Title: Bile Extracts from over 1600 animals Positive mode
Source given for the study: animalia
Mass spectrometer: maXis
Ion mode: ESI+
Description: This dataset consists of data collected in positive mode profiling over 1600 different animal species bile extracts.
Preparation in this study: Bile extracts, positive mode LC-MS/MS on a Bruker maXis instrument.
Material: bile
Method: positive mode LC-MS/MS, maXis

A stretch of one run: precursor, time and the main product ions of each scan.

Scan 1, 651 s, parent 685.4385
685.434 100
619.512 12
620.424 9
620.530 8
275.111 7
226.958 7
483.416 6
656.579 6
184.078 5
618.579 5
285.114 5
420.303 5

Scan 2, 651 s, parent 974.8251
226.951 100
430.911 36
362.924 35
566.896 10
498.886 8
431.913 8
294.930 7
298.008 7
158.967 6
472.870 5
262.908 5
839.685 5
200.955 5
314.982 5
634.867 5
549.503 4

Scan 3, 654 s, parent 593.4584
225.112 100
593.464 36
225.074 11
226.949 8
226.114 7
591.537 7
109.094 6
147.122 6
229.189 6
283.247 5

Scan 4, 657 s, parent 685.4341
685.436 100
226.954 15
430.924 7
620.406 7
619.539 6
683.433 6
619.491 6
422.414 5
446.181 5
226.916 5
319.224 5

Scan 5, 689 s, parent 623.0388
540.010 100
623.034 80
477.995 47
558.011 40
393.972 36
455.994 35
475.985 32
125.990 19
264.263 18
395.974 17
213.010 17
541.010 17
331.958 16
158.960 16
415.956 15
334.930 15
289.945 15
619.525 14

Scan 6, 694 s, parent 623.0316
540.011 100
477.986 51
264.265 45
558.025 39
226.956 36
247.935 30
415.970 26
455.992 24
539.915 23
225.108 21
620.546 19
475.997 18
621.417 18
507.281 18
250.245 17
311.295 17
394.972 16
351.971 15

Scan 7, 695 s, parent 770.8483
226.951 100
158.965 31
362.917 18
430.909 8
294.937 6
228.958 5
227.956 4
227.922 3
162.051 3
294.897 3
706.626 3
431.920 3
703.543 3
703.692 2
706.535 2
433.999 2

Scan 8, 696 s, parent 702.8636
226.951 100
158.965 30
227.956 12
294.941 9
362.922 7
162.052 5
363.935 4
159.962 3
430.915 3
252.966 3
335.219 3
226.888 2
298.022 2
156.995 2

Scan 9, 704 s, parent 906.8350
226.951 100
430.908 26
362.924 22
294.933 20
158.962 18
498.901 10
430.862 7
566.854 3
634.858 3
270.967 2
841.705 2
227.957 2
298.004 2
175.958 2
702.865 2
310.930 2
839.698 2

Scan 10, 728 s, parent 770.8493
226.951 100
158.964 26
362.925 13
294.940 10
227.957 8
430.918 7
218.921 3
228.957 3
216.916 3
498.925 2
294.850 2
447.907 2
363.928 2

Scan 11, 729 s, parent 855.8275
226.949 100
243.940 29
158.963 24
294.934 20
362.924 18
200.953 14
447.905 13
379.902 13
430.907 10
311.932 10
135.009 8
216.925 7
243.908 7
107.965 6
514.891 6
436.913 5
370.051 5
218.903 5

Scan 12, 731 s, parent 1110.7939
226.952 100
430.913 80
362.925 55
498.905 45
566.888 24
294.941 17
430.851 17
634.855 16
158.967 16
200.956 12
226.918 12
702.840 11
363.931 11
835.688 9
243.938 9
836.694 9
294.903 8
364.927 7

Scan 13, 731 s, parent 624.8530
622.031 100
623.029 24
226.952 21
540.008 16
216.925 13
158.964 11
200.955 8
393.970 6
558.015 6
621.414 5
475.985 5
415.965 4
622.421 4
541.002 4
247.934 4
455.977 3
416.944 3
622.931 3

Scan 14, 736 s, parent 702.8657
226.951 100
158.965 25
362.929 11
184.072 10
430.915 4
227.951 3
294.934 3
430.886 2

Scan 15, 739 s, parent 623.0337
540.005 100
623.030 78
477.990 35
558.019 27
393.970 24
331.958 20
413.978 17
541.013 16
475.991 15
415.967 14
455.978 13
478.986 11
351.961 9
333.952 8
287.945 7
395.967 7
559.021 7
292.922 7

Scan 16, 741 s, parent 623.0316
540.006 100
623.034 96
477.987 43
558.015 35
393.970 27
455.988 23
475.991 20
413.971 17
541.008 13
415.970 12
331.956 11
289.942 8
333.954 8
351.961 8
478.991 8
291.944 7
457.984 6
290.932 6

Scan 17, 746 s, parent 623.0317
623.031 100
540.007 95
477.991 38
558.015 33
475.990 26
393.970 26
455.987 20
413.978 15
415.968 15
331.954 15
541.009 14
351.959 10
289.945 8
395.960 6
353.954 5
287.948 5
204.970 5
290.926 4

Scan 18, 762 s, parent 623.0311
540.006 100
623.032 84
477.989 36
558.017 33
393.970 25
475.993 23
455.987 21
415.973 16
413.975 13
331.953 12
541.008 10
351.962 10
457.985 7
289.941 7
353.950 5
287.947 5
291.940 5
333.949 5

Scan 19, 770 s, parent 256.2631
256.261 100
145.961 6
102.094 6
131.005 5
149.014 5
194.957 5
252.921 5
212.235 5
150.971 5
135.049 5
179.025 5
168.101 5

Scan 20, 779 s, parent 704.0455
644.008 100
644.978 13
643.928 13
645.029 9
622.021 8
279.955 7
614.173 5
381.211 5

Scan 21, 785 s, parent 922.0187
922.016 100
301.144 12
301.083 5
789.969 5

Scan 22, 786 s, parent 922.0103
922.020 100
301.142 19
643.995 7
649.742 5
196.253 5
621.984 5
299.164 5
302.080 4

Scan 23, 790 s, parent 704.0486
644.010 100
645.019 18
602.028 16
622.016 9
416.993 7
643.915 6
543.169 6
679.926 5

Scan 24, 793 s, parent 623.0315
623.031 100
540.006 97
477.989 47
558.018 35
393.971 25
475.993 25
455.988 21
413.978 15
415.973 14
331.955 13
541.004 12
351.959 9
289.942 8
457.984 7
287.948 7
290.930 6
373.964 5
353.952 5

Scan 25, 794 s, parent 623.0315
540.006 100
623.033 95
477.988 40
558.018 37
393.970 26
475.993 23
455.987 20
415.972 17
413.977 16
541.010 15
331.952 13
351.963 9
457.984 7
289.947 7
353.955 5
478.979 5
287.948 5
395.970 5

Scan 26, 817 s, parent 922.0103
922.011 100
301.140 10
188.039 3
790.015 3
262.930 3
339.934 3
233.073 3

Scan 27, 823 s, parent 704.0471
644.016 100
645.045 13
602.029 10
643.906 8
685.971 6
644.982 6
582.020 5

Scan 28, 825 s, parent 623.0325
623.030 100
540.005 99
477.990 41
558.016 29
393.969 23
455.985 22
475.994 21
415.970 18
413.975 14
541.004 12
351.958 11
331.953 11
289.943 8
457.983 7
287.946 6
478.985 5
333.949 5
353.956 5

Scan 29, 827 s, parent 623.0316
623.031 100
540.005 99
477.990 39
558.016 33
393.971 24
475.995 24
455.986 20
413.976 16
415.972 14
331.952 13
541.010 11
351.960 10
457.983 7
289.942 7
290.927 5
269.940 5
478.984 5
373.962 5
